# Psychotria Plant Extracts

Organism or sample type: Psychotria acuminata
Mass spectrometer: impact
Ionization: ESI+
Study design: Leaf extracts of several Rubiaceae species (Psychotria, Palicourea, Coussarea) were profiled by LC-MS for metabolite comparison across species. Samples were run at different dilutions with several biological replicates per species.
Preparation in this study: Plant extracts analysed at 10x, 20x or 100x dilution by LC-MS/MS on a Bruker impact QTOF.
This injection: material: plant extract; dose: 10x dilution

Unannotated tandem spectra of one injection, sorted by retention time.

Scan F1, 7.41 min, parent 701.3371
m/z	144.0811	178.0885	277.1674	281.1277	291.2067	292.1552	307.1432	310.1630	335.1963	701.3298
abundance	100	19	20	29	26	72	31	35	55	60

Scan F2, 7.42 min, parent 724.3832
m/z	144.0805	145.0846	250.1775	277.1898	280.1553	291.2113	292.1549	293.1575	335.1969	352.1518
abundance	45	19	20	21	56	38	87	28	100	25

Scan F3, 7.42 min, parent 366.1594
m/z	143.0731	144.0824	145.0846	167.0755	221.1028	235.0862	251.1177	271.0870	274.1080	275.1249
abundance	32	100	26	14	16	18	17	14	16	24

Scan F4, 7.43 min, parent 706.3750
m/z	144.0814	178.0861	280.1542	291.2056	292.1546	293.1581	310.1630	312.1216	335.1972	336.1977
abundance	13	14	6	17	100	17	21	18	52	11

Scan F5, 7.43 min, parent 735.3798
m/z	144.0817	145.0851	164.0703	307.1437	308.1467	309.1553	310.1638	326.1407	369.1866
abundance	100	13	3	39	12	5	8	3	2

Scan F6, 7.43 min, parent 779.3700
m/z	146.0609	178.0858	188.0712	189.0725	221.1287	364.1995	365.1486	383.1612	408.1905	409.1971
abundance	35	31	100	14	71	15	24	15	67	20

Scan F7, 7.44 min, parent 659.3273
m/z	144.0816	145.0862	166.0908	266.1358	278.1383	307.1456	308.1541	321.1811	414.1757	484.2202
abundance	100	37	22	22	48	31	21	26	31	26

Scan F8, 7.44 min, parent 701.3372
m/z	144.0811	178.0840	251.1523	281.1266	291.2064	292.1529	307.1425	310.1590	335.1946	701.3309
abundance	67	23	21	30	18	60	41	22	56	100

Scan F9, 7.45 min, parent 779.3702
m/z	144.0810	146.0599	178.0865	188.0706	196.0973	221.1278	222.1302	365.1497	408.1915	409.1951
abundance	27	27	24	100	14	71	16	15	57	17

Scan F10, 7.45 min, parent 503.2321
m/z	139.0389	144.0813	145.0844	146.0606	165.0570	183.0668	188.0693	263.0789	308.1287	352.1543
abundance	100	90	24	23	22	25	41	30	37	26

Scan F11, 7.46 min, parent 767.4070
m/z	144.0812	145.0846	146.0606	166.0849	188.0697	196.0966	221.1260	339.1697	340.1716	408.1927
abundance	100	10	2	2	5	7	3	57	14	2

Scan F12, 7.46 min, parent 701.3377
m/z	144.0808	251.1536	292.1543	307.1434	308.1506	309.1623	335.1945	414.1789	484.2233	701.3336
abundance	100	26	34	82	19	27	32	25	19	71

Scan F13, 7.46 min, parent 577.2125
m/z	169.0766	247.0871	275.1167	320.1044	351.1332	352.1383	501.1906	502.1933	545.1801	546.1826
abundance	42	88	39	42	76	34	100	32	96	36

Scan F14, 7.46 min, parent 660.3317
m/z	144.0823	266.1389	278.1408	281.1288	307.1452	309.1611	321.1816	381.1768	414.1784	484.2211
abundance	100	17	32	15	17	11	13	11	12	17

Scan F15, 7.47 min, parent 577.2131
m/z	169.0763	182.0894	247.0861	247.1240	274.0968	275.1172	351.1316	501.1917	502.1931	545.1807
abundance	28	25	100	25	41	29	44	78	31	65

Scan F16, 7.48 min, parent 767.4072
m/z	143.0736	144.0814	145.0841	188.0682	196.0962	339.1701	340.1738	341.1721
abundance	3	100	12	4	7	69	12	2

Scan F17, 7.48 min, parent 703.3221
m/z	144.0810	178.0852	280.1533	291.2044	292.1534	293.1576	307.1434	310.1637	335.1956	701.3386
abundance	79	18	15	31	100	13	47	20	74	19

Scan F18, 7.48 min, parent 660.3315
m/z	144.0810	145.0847	164.0671	266.1008	266.1353	278.1362	307.1411	308.1457	414.1776	484.2209
abundance	100	17	14	11	24	11	20	13	14	18

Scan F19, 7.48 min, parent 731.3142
m/z	143.0735	144.0807	221.1261	281.1272	307.1430	309.1610	364.2022	451.1866	452.1915	592.2914
abundance	10	100	13	25	57	18	13	17	10	10

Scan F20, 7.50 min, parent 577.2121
m/z	169.0763	182.0893	208.0969	247.0860	262.0947	274.0983	275.1164	351.1327	501.1919	545.1797
abundance	43	42	39	100	33	55	61	44	53	61

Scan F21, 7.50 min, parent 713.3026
m/z	170.0933	221.1097	249.1355	281.1285	349.1529	350.1620	433.1754	434.1780	435.1884	713.2936
abundance	3	4	4	5	6	3	100	34	9	12

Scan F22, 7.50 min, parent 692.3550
m/z	144.0814	178.0869	188.0736	240.1247	280.1545	281.1579	291.2090	292.1541	296.1416	321.1769
abundance	35	23	26	25	45	22	25	100	30	24

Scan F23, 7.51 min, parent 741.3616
m/z	144.0818	178.0850	254.1177	312.1293	325.1898	326.1391	327.1377	344.1430	369.1794	370.1814
abundance	10	9	18	11	23	76	14	10	100	24

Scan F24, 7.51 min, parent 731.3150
m/z	144.0808	221.1260	281.1283	307.1454	309.1590	339.1666	364.2000	421.2133	592.2931	731.3053
abundance	100	9	10	22	14	8	22	7	7	8

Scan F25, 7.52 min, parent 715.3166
m/z	263.1185	281.1287	282.1320	349.1534	350.1569	433.1751	435.1914	436.1918	437.1976	715.3096
abundance	9	27	7	12	5	11	100	24	5	17

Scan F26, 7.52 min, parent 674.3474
m/z	164.0702	178.0846	220.1327	221.1269	278.1375	280.1526	291.2052	292.1534	293.1565	335.1963
abundance	13	21	11	11	51	12	25	100	21	53

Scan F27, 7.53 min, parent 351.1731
m/z	143.0737	144.0814	145.0826	146.0623	154.0666	155.0711	169.0782	170.0963	249.1383	307.1433
abundance	23	100	27	23	22	22	24	59	22	31

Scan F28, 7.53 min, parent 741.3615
m/z	178.0874	254.1172	325.1901	326.1375	327.1402	328.1529	344.1479	345.1512	369.1793	370.1806
abundance	9	16	23	100	18	9	33	11	74	19

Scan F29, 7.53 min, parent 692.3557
m/z	178.0853	196.0962	280.1510	291.2088	292.1545	293.1546	294.1719	296.1476	335.1927	349.1465
abundance	22	25	43	33	100	29	28	94	29	19

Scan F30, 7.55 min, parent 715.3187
m/z	263.1176	279.1122	281.1291	282.1315	349.1545	350.1577	435.1924	436.1949	437.1965	715.3109
abundance	11	2	31	5	9	2	100	31	4	16
